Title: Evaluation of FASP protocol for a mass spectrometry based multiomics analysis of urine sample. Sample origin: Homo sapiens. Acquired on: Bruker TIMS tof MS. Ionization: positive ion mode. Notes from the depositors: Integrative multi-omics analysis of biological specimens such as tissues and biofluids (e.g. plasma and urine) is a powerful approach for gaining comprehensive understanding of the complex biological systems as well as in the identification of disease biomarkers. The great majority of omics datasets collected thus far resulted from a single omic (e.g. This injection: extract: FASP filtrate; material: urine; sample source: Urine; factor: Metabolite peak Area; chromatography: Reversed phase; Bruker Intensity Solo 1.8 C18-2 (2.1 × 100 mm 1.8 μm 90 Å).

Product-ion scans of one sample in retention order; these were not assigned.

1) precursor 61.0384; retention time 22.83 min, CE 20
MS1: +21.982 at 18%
50.2728 100
44.8299 100

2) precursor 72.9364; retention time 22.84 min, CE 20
70.8516 32
63.2261 32
62.0468 32
60.8689 32
56.5784 64
55.9334 100
51.2155 32
50.5496 32
42.6534 32
40.5450 32

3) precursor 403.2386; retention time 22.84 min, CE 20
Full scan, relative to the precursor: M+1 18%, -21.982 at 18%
403.2409 100
388.7576 9
364.8174 9
347.7365 9
328.0919 9
310.3627 9
298.8631 26
283.8917 22
262.2074 9
254.9941 9
182.7890 9
62.0444 9

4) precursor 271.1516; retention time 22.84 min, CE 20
254.2442 100
132.9228 73
90.9024 33
88.0718 13
67.0530 70
61.9256 13
45.0332 63

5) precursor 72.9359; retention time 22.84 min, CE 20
72.9367 31
57.5220 3
55.9337 100
47.3912 3

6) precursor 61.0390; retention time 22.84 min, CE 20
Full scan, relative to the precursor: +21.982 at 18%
44.2593 100

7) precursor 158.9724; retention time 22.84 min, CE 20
136.9498 22
123.9569 8
96.9923 8
56.9409 100
55.9333 35

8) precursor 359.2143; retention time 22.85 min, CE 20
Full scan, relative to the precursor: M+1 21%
359.2097 55
341.8470 16
331.7174 16
322.2422 16
293.1044 16
243.8545 16
232.8725 16
176.1650 16
167.0995 61
161.8848 16
160.1457 16
122.0660 100
103.8570 16
43.9482 16
43.0177 64

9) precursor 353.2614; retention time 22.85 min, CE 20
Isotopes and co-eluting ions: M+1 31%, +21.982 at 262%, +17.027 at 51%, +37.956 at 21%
331.8320 13
314.2068 13
313.8029 13
302.3301 13
242.8345 13
190.2240 13
185.1767 13
166.0929 51
159.0655 13
158.9328 34
140.8155 13
111.8693 58
79.0816 13
69.9680 13
45.0324 100

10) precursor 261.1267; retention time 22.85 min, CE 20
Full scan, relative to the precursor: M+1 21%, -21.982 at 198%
261.1254 100
246.2608 10
208.2287 10
204.9846 10
42.9372 10

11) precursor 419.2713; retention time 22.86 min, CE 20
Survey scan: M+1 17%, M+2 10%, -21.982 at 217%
419.2702 100
406.8692 42
379.9818 13
365.9049 13
253.9041 54
245.9840 91
222.9149 13
204.9801 13
192.0318 13
146.9556 13
98.0898 13
53.0376 67

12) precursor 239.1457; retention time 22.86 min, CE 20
221.0582 11
197.9777 11
195.0229 3
183.9101 13
177.9923 9
166.9898 9
148.9514 10
147.9804 17
116.9607 16
100.9416 12
100.0326 14
93.0171 3
89.5335 3
85.4513 3
84.0505 10
77.0238 3
73.4401 3
72.1300 3
70.2154 3
63.2086 3
56.9410 13
51.5310 3
45.8518 3
45.0329 100
40.0144 3

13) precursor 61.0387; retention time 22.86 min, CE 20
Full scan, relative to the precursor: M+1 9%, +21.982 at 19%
57.8993 100
53.7016 100
51.0526 100
50.7666 100
43.7588 100

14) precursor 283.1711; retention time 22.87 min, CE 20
239.1496 29
224.9881 11
224.6712 7
207.3497 7
202.3423 7
191.9813 31
180.9960 31
166.1075 7
146.9704 41
144.9997 7
139.4257 7
138.9660 36
134.0953 33
133.0851 42
125.6443 7
123.7191 7
109.6310 7
109.5421 7
105.4908 7
87.0203 7
73.0278 65
67.1880 7
57.0687 24
55.6610 7
49.9424 7
45.5060 7
45.0331 100
43.0527 38

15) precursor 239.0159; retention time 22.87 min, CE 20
237.0548 12
221.4272 12
208.0021 35
191.6835 12
184.8645 12
172.9212 51
172.1020 12
171.3708 12
164.9813 76
142.2909 12
120.9581 56
84.8436 12
82.5202 12
76.6271 12
66.4249 12
62.5779 12
61.8885 12
61.0972 12
56.9413 25
45.0330 100
44.9647 12
40.9687 53

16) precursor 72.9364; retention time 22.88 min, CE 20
65.3456 100
60.4014 100

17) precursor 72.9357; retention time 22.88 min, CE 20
56.9252 7
55.9339 100
52.4626 7
44.1172 7

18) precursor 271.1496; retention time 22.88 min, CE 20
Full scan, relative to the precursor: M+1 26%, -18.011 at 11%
254.2465 100
224.9022 13
212.9270 13
167.1585 13
132.9873 49
119.9683 13
118.9171 62
117.0682 27
102.1248 13
45.0330 87

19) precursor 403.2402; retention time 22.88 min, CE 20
403.2407 89
395.3301 13
385.1864 100
375.6803 13
361.1103 13
358.6534 13
356.1233 23
352.4358 13
311.1634 21
305.1145 14
301.9116 62
292.0183 13
284.8965 13
282.8790 69
251.0390 13
211.0049 13
203.1301 13
185.7889 13
165.8807 13
131.1237 13
106.0080 13
72.0793 13
56.0557 13
48.9884 13

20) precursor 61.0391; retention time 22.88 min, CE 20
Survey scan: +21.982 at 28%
44.0118 100

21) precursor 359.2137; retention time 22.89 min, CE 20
326.7296 17
322.3551 17
313.1823 17
300.8204 81
292.3568 17
283.3175 17
258.8767 52
253.2052 17
245.9608 44
209.1063 23
204.9446 100
149.9022 88
146.1603 17
145.0473 81
138.9881 17
66.0081 77
51.0604 17

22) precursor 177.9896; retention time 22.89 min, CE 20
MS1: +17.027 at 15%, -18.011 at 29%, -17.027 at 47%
131.1237 13
78.9951 100
56.9637 33
54.9783 13

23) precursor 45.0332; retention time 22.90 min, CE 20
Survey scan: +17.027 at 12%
41.0520 100

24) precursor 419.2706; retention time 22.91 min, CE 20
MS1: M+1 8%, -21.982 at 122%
419.2720 100
368.0909 7
323.0895 35
306.2370 7
305.0966 7
294.7913 7
281.8749 7
260.9037 17
245.0438 7
43.9691 7

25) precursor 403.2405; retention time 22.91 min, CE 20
403.2411 100
358.9095 10
335.9184 28
328.0826 53
300.6926 10
294.0610 57
272.8498 10
247.9408 10
221.7618 10
207.8319 31
148.0513 10
104.1006 10
59.9150 10
40.9182 10

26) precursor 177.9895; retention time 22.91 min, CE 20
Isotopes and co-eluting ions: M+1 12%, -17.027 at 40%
117.0119 16
114.1395 16
67.0644 16
55.9332 46
45.0321 100
40.9695 79

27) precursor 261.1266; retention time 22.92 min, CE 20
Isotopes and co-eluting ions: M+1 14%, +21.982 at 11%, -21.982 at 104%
261.1235 100
255.2050 9
229.9126 9
211.8551 9
199.2377 9
159.9683 34
149.0567 56
142.9309 12
121.0587 9
112.0601 9
102.9475 34
65.0347 9
59.8967 9

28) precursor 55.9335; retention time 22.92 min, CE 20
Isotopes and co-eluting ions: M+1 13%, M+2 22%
55.9336 100
46.2897 27
45.0639 27
40.6792 27

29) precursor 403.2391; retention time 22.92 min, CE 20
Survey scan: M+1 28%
403.2423 100
372.0669 17
347.1681 17
345.8490 79
326.9619 47
288.0728 17
286.1952 17
226.9882 66
219.9052 77
216.0183 17
199.9216 17
187.1668 17

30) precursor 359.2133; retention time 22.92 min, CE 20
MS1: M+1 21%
341.9633 15
325.9716 15
299.1550 95
283.9082 74
262.8823 15
258.1562 15
227.9383 68
226.8698 82
211.0049 15
168.9300 26
157.9597 79
138.1850 15
124.8935 100
124.1530 15
105.8527 15
93.0549 15
74.9360 15

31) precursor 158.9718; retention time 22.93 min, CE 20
125.9618 15
107.0918 3
102.9365 3
91.8987 3
72.9423 15
70.9571 14
61.9948 3
56.9413 100
55.9805 23
55.9334 42
43.0166 16

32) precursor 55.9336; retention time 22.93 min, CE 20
55.9334 100

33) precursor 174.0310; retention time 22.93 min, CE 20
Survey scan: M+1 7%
151.9939 26
142.2197 26
128.1282 26
119.3631 26
117.1922 26
107.8135 26
91.1589 26
74.7184 26
71.9516 100
59.2647 26
57.8491 26
56.3951 26
42.5754 26

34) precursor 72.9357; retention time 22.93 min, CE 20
60.5187 47
55.9475 79
55.9343 100
41.6260 47

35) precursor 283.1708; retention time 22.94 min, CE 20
257.3008 10
229.5886 10
212.9460 30
188.9601 10
187.9805 10
179.0153 36
152.8010 10
140.6906 10
135.8266 10
128.7730 10
114.2537 10
103.7545 10
89.0586 49
69.0681 51
67.1236 10
60.2061 10
55.0520 46
51.6009 10
45.4498 10
45.0330 100
42.0410 71
41.0379 66

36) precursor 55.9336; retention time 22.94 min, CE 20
55.9330 100
40.1118 4

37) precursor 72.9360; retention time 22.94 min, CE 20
72.9374 64
59.6221 18
56.1876 18
55.9344 100

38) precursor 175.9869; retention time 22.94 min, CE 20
148.0513 17
121.0414 17
84.0435 17
56.9652 100
55.9325 53

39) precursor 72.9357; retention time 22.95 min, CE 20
55.9333 100
52.6118 7
51.1233 7
50.2015 7
43.6507 7

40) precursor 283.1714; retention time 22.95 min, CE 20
266.1205 28
243.0305 5
230.1129 5
223.1814 9
214.7658 5
204.9126 5
178.0159 20
167.0732 5
165.6541 5
152.9993 5
151.1506 13
127.6341 5
122.5001 5
100.4512 5
91.5826 5
84.4590 5
73.0294 25
70.3801 36
65.4575 5
59.0483 63
57.8491 5
57.0689 23
55.0532 17
53.6440 5
51.6642 5
45.0330 100
41.0387 37
